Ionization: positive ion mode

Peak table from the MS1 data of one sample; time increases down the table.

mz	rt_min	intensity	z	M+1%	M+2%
159.966	0.05	1.1e1	-	-	-
112.957	0.08	1.7e1	-	-	-
258.879	0.16	1.2e1	-	-	-
145.929	0.21	2.7e1	-	-	-
258.897	0.24	1.1e1	-	-	-
158.007	0.25	1.2e1	-	-	-
142.961	0.25	1.3e1	-	-	-
118.942	0.26	1.1e1	-	-	-
135.944	0.27	1.3e1	-	-	-
117.935	0.28	2.2e1	-	-	-
112.953	0.29	1.2e1	-	-	-
186.958	0.34	3.0e1	-	-	-
112.959	0.34	1.3e1	-	-	-
156.959	0.34	1.0e1	-	-	-
303.881	0.35	9.7e0	-	-	-
113.962	0.36	5.0e1	-	-	-
258.886	0.36	1.1e1	-	-	-
186.952	0.45	2.5e1	-	-	-
143.954	0.46	2.0e1	-	-	-
241.882	0.53	1.2e1	-	-	-
117.935	0.58	2.7e1	-	-	-
139.962	0.59	1.1e1	-	-	-
145.930	0.60	2.0e1	-	-	-
118.942	0.60	9.4e0	-	-	-
142.964	0.61	1.2e1	-	-	-
114.961	0.63	1.3e1	-	-	-
159.963	0.64	1.0e1	-	-	-
130.964	0.65	3.5e1	-	-	-
186.958	0.66	3.4e1	-	-	-
146.163	0.68	6.1e1	-	-	-
112.108	0.68	1.3e1	-	-	-
869.818	0.70	3.3e1	-	-	-
451.892	0.70	3.3e1	-	-	-
682.827	0.70	2.8e1	-	-	-
105.003	0.70	2.1e1	-	-	-
496.902	0.71	6.6e1	-	-	-
256.940	0.71	5.6e1	-	-	-
611.880	0.71	5.2e1	-	-	-
445.830	0.71	5.1e1	-	-	-
482.849	0.71	4.1e1	-	-	-
263.932	0.71	3.2e1	-	-	-
840.836	0.71	1.9e1	-	-	-
338.920	0.71	1.9e1	-	-	-
759.806	0.71	1.8e1	-	-	-
470.904	0.71	1.8e1	-	-	-
792.798	0.71	1.4e1	-	-	-
702.785	0.72	6.7e1	-	-	-
215.912	0.72	6.4e1	-	-	-
525.899	0.72	5.8e1	-	-	-
610.878	0.72	5.8e1	-	-	-
481.843	0.72	5.3e1	-	-	-
129.021	0.72	3.6e1	-	-	-
285.895	0.72	3.0e1	-	-	-
132.997	0.72	2.9e1	-	-	-
727.851	0.72	2.8e1	-	-	-
497.912	0.72	2.6e1	-	-	-
130.017	0.72	2.5e1	-	-	-
123.039	0.72	2.2e1	-	-	-
484.847	0.72	1.8e1	-	-	-
928.778	0.72	1.4e1	-	-	-
450.896	0.73	5.2e1	-	-	-
100.023	0.73	4.5e1	-	-	-
556.860	0.73	4.1e1	-	-	-
870.824	0.73	3.5e1	-	-	-
500.881	0.73	2.8e1	-	-	-
156.013	0.73	1.9e1	-	-	-
780.630	0.78	6.7e1	-	-	-
207.887	0.79	7.0e1	-	-	-
1040.486	0.79	6.7e1	-	-	-
1134.447	0.79	6.8e1	-	-	-
1092.439	0.79	5.9e1	-	-	-
969.493	0.79	4.9e1	-	-	-
974.468	0.80	6.8e1	-	-	-
105.107	0.85	6.9e1	-	-	-
348.773	0.85	6.8e1	-	-	-
120.063	0.85	4.3e1	-	-	-
176.889	0.85	3.0e1	-	-	-
149.060	0.86	6.2e1	-	-	-
252.971	0.86	5.5e1	-	-	-
262.097	0.86	2.5e1	-	-	-
285.012	0.87	2.1e1	-	-	-
203.048	0.88	5.0e1	-	-	-
118.082	0.88	4.9e1	-	-	-
564.206	0.89	3.7e1	-	-	-
513.105	0.90	3.1e1	-	-	-
139.055	0.90	4.9e1	-	-	-
314.073	0.91	4.8e1	-	-	-
161.089	0.92	6.6e1	-	-	-
265.012	0.92	2.2e1	-	-	-
163.062	0.93	5.6e1	-	-	-
696.217	0.93	5.5e1	-	-	-
134.044	0.93	5.2e1	-	-	-
204.084	0.93	3.9e1	-	-	-
247.043	0.93	2.9e1	-	-	-
261.035	0.94	6.0e1	-	-	-
558.072	0.95	6.1e1	-	-	-
337.085	0.95	6.0e1	-	-	-
776.112	0.95	4.6e1	-	-	-
728.138	0.95	3.3e1	-	-	-
175.112	0.95	2.9e1	-	-	-
744.119	0.95	2.5e1	-	-	-
351.064	0.96	1.8e1	-	-	-
531.051	0.96	3.0e1	-	-	-
247.034	0.96	2.5e1	-	-	-
805.174	0.96	2.3e1	-	-	-
210.938	0.97	4.3e1	-	-	-
553.044	0.98	3.2e1	-	-	-
463.056	0.99	2.1e1	-	-	-
495.016	1.00	3.2e1	-	-	-
229.150	1.01	1.7e1	-	-	-
837.162	1.01	1.2e1	-	-	-
148.061	1.02	6.2e1	-	-	-
397.033	1.02	1.7e1	-	-	-
157.009	1.02	1.6e1	-	-	-
369.929	1.02	1.0e1	-	-	-
396.038	1.03	3.0e1	-	-	-
314.968	1.04	2.1e1	-	-	-
264.010	1.05	1.0e1	-	-	-
275.989	1.06	2.8e1	-	-	-
113.961	1.08	2.0e1	-	-	-
265.011	1.09	1.2e1	-	-	-
102.053	1.09	1.1e1	-	-	-
277.961	1.11	7.0e1	-	-	-
247.046	1.11	1.7e1	-	-	-
138.050	1.12	1.8e1	-	-	-
113.027	1.12	1.3e1	-	-	-
133.057	1.13	2.3e1	-	-	-
229.971	1.13	1.2e1	-	-	-
293.072	1.13	1.2e1	-	-	-
543.127	1.13	4.2e1	-	-	-
383.077	1.13	3.2e1	-	-	-
275.983	1.13	2.6e1	-	-	-
143.035	1.13	1.2e1	-	-	-
158.959	1.14	1.1e1	-	-	-
141.013	1.16	1.4e1	-	-	-
114.967	1.16	1.1e1	-	-	-
169.012	1.18	5.0e1	-	-	-
362.997	1.18	3.6e1	-	-	-
244.988	1.18	2.0e1	-	-	-
143.031	1.18	1.7e1	-	-	-
106.047	1.18	1.2e1	-	-	-
125.018	1.18	1.0e1	-	-	-
148.058	1.18	3.6e1	-	-	-
263.015	1.18	3.1e1	-	-	-
141.953	1.18	2.6e1	-	-	-
276.120	1.19	3.9e1	-	-	-
113.022	1.19	1.6e1	-	-	-
116.035	1.19	1.0e1	-	-	-
138.055	1.21	1.0e1	-	-	-
141.959	1.24	3.4e1	-	-	-
158.960	1.25	2.2e1	-	-	-
102.053	1.25	1.0e1	-	-	-
217.951	1.27	1.6e1	-	-	-
174.075	1.27	1.0e1	-	-	-
152.055	1.28	4.0e1	-	-	-
113.958	1.28	1.9e1	-	-	-
275.985	1.29	2.2e1	-	-	-
145.960	1.29	1.6e1	-	-	-
334.972	1.29	1.1e1	-	-	-
169.986	1.31	1.6e1	-	-	-
133.061	1.32	1.5e1	-	-	-
138.052	1.32	1.2e1	-	-	-
157.014	1.32	1.0e1	-	-	-
161.089	1.33	4.7e1	-	-	-
124.037	1.33	3.0e1	-	-	-
130.045	1.34	1.7e1	-	-	-
143.951	1.35	1.1e1	-	-	-
273.936	1.37	1.1e1	-	-	-
158.962	1.38	2.9e1	-	-	-
114.971	1.40	1.0e1	-	-	-
104.053	1.41	2.8e1	-	-	-
381.079	1.42	4.2e1	-	-	-
453.961	1.43	2.5e1	-	-	-
175.023	1.44	3.3e1	-	-	-
104.106	1.44	2.8e1	-	-	-
123.054	1.44	2.3e1	-	-	-
130.050	1.44	1.9e1	-	-	-
285.949	1.44	1.2e1	-	-	-
148.058	1.45	1.5e1	-	-	-
175.018	1.45	2.1e1	-	-	-
465.957	1.46	1.1e1	-	-	-
461.971	1.47	1.8e1	-	-	-
128.952	1.47	1.7e1	-	-	-
443.953	1.47	1.2e1	-	-	-
439.983	1.48	1.8e1	-	-	-
322.088	1.48	9.1e0	-	-	-
405.980	1.49	6.0e1	-	-	-
449.969	1.49	5.9e1	-	-	-
113.023	1.49	5.8e1	-	-	-
222.058	1.49	4.9e1	-	-	-
462.981	1.49	4.2e1	-	-	-
125.024	1.49	3.4e1	-	-	-
307.082	1.49	2.0e1	-	-	-
141.015	1.50	5.4e1	-	-	-
143.034	1.50	4.4e1	-	-	-
125.021	1.50	4.1e1	-	-	-
452.976	1.50	2.5e1	-	-	-
122.998	1.50	1.3e1	-	-	-
147.030	1.51	3.0e1	-	-	-
291.957	1.51	1.5e1	-	-	-
104.102	1.51	1.4e1	-	-	-
451.982	1.51	1.9e1	-	-	-
143.965	1.51	1.2e1	-	-	-
227.013	1.52	4.1e1	-	-	-
130.967	1.52	1.3e1	-	-	-
440.976	1.53	5.7e1	-	-	-
263.955	1.53	3.8e1	-	-	-
395.983	1.53	1.4e1	-	-	-
228.043	1.54	2.2e1	-	-	-
435.974	1.54	2.0e1	-	-	-
445.975	1.54	1.3e1	-	-	-
111.007	1.55	5.5e1	-	-	-
321.994	1.55	2.4e1	-	-	-
230.989	1.56	4.9e1	-	-	-
409.014	1.56	4.1e1	-	-	-
175.023	1.56	3.1e1	-	-	-
366.990	1.56	2.1e1	-	-	-
229.154	1.56	1.8e1	-	-	-
210.058	1.56	1.1e1	-	-	-
394.975	1.57	4.1e1	-	-	-
215.014	1.57	3.8e1	-	-	-
287.975	1.57	3.2e1	-	-	-
201.956	1.58	3.4e1	-	-	-
335.952	1.59	3.2e1	-	-	-
229.149	1.59	2.8e1	-	-	-
336.944	1.59	1.1e1	-	-	-
263.960	1.60	2.6e1	-	-	-
113.961	1.63	2.3e1	-	-	-
117.935	1.64	1.1e1	-	-	-
141.956	1.67	4.8e1	-	-	-
673.168	1.67	1.7e1	-	-	-
337.594	1.67	2.2e1	-	-	-
112.956	1.67	1.0e1	-	-	-
307.076	1.68	1.7e1	-	-	-
143.960	1.68	1.3e1	-	-	-
169.006	1.69	1.1e1	-	-	-
228.961	1.71	3.1e1	-	-	-
128.950	1.71	3.0e1	-	-	-
256.126	1.73	2.7e1	-	-	-
415.095	1.73	1.0e1	-	-	-
170.078	1.76	3.5e1	1	9	-
127.036	1.77	1.4e1	-	-	-
121.063	1.78	2.6e1	-	-	-
147.049	1.78	1.8e1	-	-	-
182.081	1.79	4.0e1	-	-	-
385.081	1.79	4.0e1	-	-	-
115.961	1.79	9.5e0	-	-	-
141.955	1.80	4.2e1	-	-	-
130.964	1.80	2.5e1	-	-	-
269.162	1.80	1.6e1	-	-	-
229.156	1.82	4.9e1	-	-	-
128.951	1.84	2.3e1	1	13	-
524.188	1.87	1.2e1	-	-	-
166.058	1.88	5.1e1	-	-	-
119.045	1.88	4.8e1	-	-	-
189.953	1.88	4.7e1	-	-	-
355.070	1.88	4.4e1	-	-	-
213.979	1.88	3.0e1	-	-	-
308.078	1.89	6.7e1	-	-	-
152.055	1.89	5.6e1	-	-	-
241.152	1.91	4.8e1	-	-	-
145.011	1.91	2.1e1	-	-	-
188.991	1.91	1.4e1	-	-	-
159.027	1.91	1.4e1	-	-	-
130.966	1.93	2.5e1	-	-	-
142.049	1.93	2.0e1	-	-	-
112.964	1.98	1.2e1	-	-	-
128.948	2.00	3.5e1	-	-	-
241.155	2.00	4.7e1	-	-	-
141.955	2.00	3.2e1	-	-	-
258.139	2.03	2.1e1	-	-	-
116.069	2.04	2.5e1	-	-	-
322.076	2.04	1.4e1	-	-	-
133.101	2.05	6.7e1	-	-	-
370.166	2.05	1.5e1	-	-	-
284.097	2.06	7.0e1	-	-	-
186.954	2.10	1.7e1	-	-	-
128.952	2.12	3.8e1	-	-	-
184.058	2.12	3.4e1	-	-	-
111.018	2.12	1.3e1	-	-	-
348.061	2.15	9.9e0	-	-	-
141.957	2.16	5.1e1	-	-	-
251.097	2.16	1.3e1	-	-	-
478.112	2.17	2.7e1	-	-	-
114.969	2.18	1.2e1	-	-	-
158.959	2.19	6.7e1	-	-	-
481.093	2.19	2.8e1	-	-	-
158.005	2.19	1.3e1	-	-	-
241.156	2.20	1.2e1	-	-	-
159.966	2.20	9.3e0	-	-	-
150.054	2.24	4.5e1	-	-	-
113.964	2.24	4.4e1	-	-	-
160.076	2.27	2.2e1	-	-	-
145.930	2.27	1.1e1	-	-	-
538.110	2.31	4.9e1	1	18	-
139.028	2.33	1.4e1	-	-	-
115.966	2.36	1.1e1	-	-	-
179.047	2.38	1.8e1	-	-	-
112.951	2.39	1.1e1	-	-	-
128.948	2.41	4.3e1	-	-	-
111.981	2.41	1.0e1	-	-	-
130.968	2.42	3.5e1	-	-	-
114.971	2.42	1.3e1	-	-	-
305.121	2.43	3.3e1	-	-	-
121.087	2.44	1.0e1	-	-	-
247.129	2.47	6.9e1	-	-	-
113.962	2.48	4.5e1	-	-	-
111.975	2.48	1.4e1	-	-	-
322.081	2.48	1.2e1	-	-	-
143.957	2.49	1.5e1	-	-	-
286.170	2.50	3.8e1	-	-	-
215.133	2.50	1.3e1	-	-	-
180.084	2.51	1.1e1	-	-	-
247.963	2.52	6.7e1	-	-	-
189.954	2.52	5.2e1	-	-	-
233.974	2.52	4.5e1	-	-	-
219.965	2.53	6.9e1	-	-	-
149.057	2.55	5.0e1	-	-	-
107.046	2.55	2.0e1	-	-	-
131.048	2.56	6.9e1	-	-	-
103.055	2.56	3.3e1	-	-	-
338.095	2.57	2.2e1	-	-	-
113.960	2.59	4.4e1	-	-	-
145.935	2.59	1.6e1	-	-	-
179.065	2.60	2.6e1	-	-	-
141.957	2.62	4.1e1	-	-	-
186.957	2.62	2.2e1	-	-	-
115.961	2.63	9.1e0	-	-	-
110.014	2.64	1.0e1	-	-	-
385.110	2.65	2.4e1	-	-	-
169.045	2.65	2.0e1	-	-	-
308.092	2.65	1.3e1	-	-	-
114.975	2.65	1.1e1	-	-	-
217.103	2.66	6.2e1	-	-	-
233.070	2.66	1.0e1	-	-	-
195.121	2.67	5.3e1	-	-	-
157.131	2.67	1.0e1	-	-	-
158.962	2.68	6.9e1	-	-	-
114.968	2.69	1.5e1	-	-	-
242.097	2.71	5.6e1	-	-	-
145.935	2.71	1.3e1	-	-	-
186.954	2.73	2.2e1	-	-	-
173.123	2.74	2.2e1	-	-	-
158.076	2.77	1.5e1	-	-	-
243.127	2.77	1.0e1	-	-	-
404.142	2.78	3.7e1	-	-	-
157.126	2.78	9.7e0	-	-	-
111.018	2.80	1.9e1	-	-	-
115.958	2.80	1.2e1	-	-	-
128.951	2.81	4.5e1	-	-	-
112.952	2.83	1.4e1	-	-	-
143.957	2.84	1.0e1	-	-	-
132.095	2.86	1.8e1	-	-	-
117.933	2.87	1.4e1	-	-	-
157.083	2.88	1.1e1	-	-	-
288.192	2.90	1.5e1	-	-	-
235.142	2.91	6.2e1	-	-	-
243.128	2.93	4.2e1	-	-	-
314.189	2.94	1.5e1	-	-	-
115.963	2.95	1.1e1	-	-	-
128.952	2.96	3.1e1	-	-	-
145.928	2.96	1.3e1	-	-	-
159.964	2.97	1.0e1	-	-	-
158.002	2.99	1.0e1	-	-	-
130.965	2.99	5.0e1	-	-	-
116.066	2.99	1.0e1	-	-	-
110.019	3.00	1.0e1	-	-	-
117.937	3.02	1.1e1	-	-	-
111.018	3.04	1.9e1	-	-	-
186.957	3.08	2.5e1	-	-	-
253.114	3.10	4.6e1	-	-	-
757.164	3.11	2.8e1	-	-	-
757.179	3.12	3.2e1	-	-	-
135.100	3.13	1.4e1	-	-	-
229.153	3.14	4.8e1	1	18	-
114.969	3.14	1.4e1	-	-	-
145.930	3.14	1.3e1	-	-	-
113.963	3.15	5.9e1	-	-	-
159.090	3.19	1.7e1	-	-	-
593.189	3.22	5.6e1	-	-	-
158.076	3.23	1.2e1	-	-	-
140.051	3.24	2.1e1	-	-	-
158.003	3.26	1.6e1	-	-	-
130.968	3.28	3.9e1	-	-	-
112.011	3.28	1.0e1	-	-	-
141.956	3.29	3.4e1	-	-	-
359.218	3.31	6.1e1	-	-	-
332.206	3.31	1.0e1	-	-	-
171.063	3.32	1.9e1	-	-	-
195.061	3.32	1.1e1	-	-	-
261.142	3.34	4.5e1	-	-	-
305.153	3.35	3.6e1	-	-	-
130.964	3.37	4.5e1	-	-	-
115.964	3.37	1.2e1	-	-	-
581.139	3.37	1.3e1	-	-	-
128.950	3.39	5.9e1	-	-	-
157.997	3.39	1.3e1	-	-	-
158.001	3.40	1.9e1	-	-	-
117.937	3.41	9.1e0	-	-	-
115.962	3.42	1.0e1	-	-	-
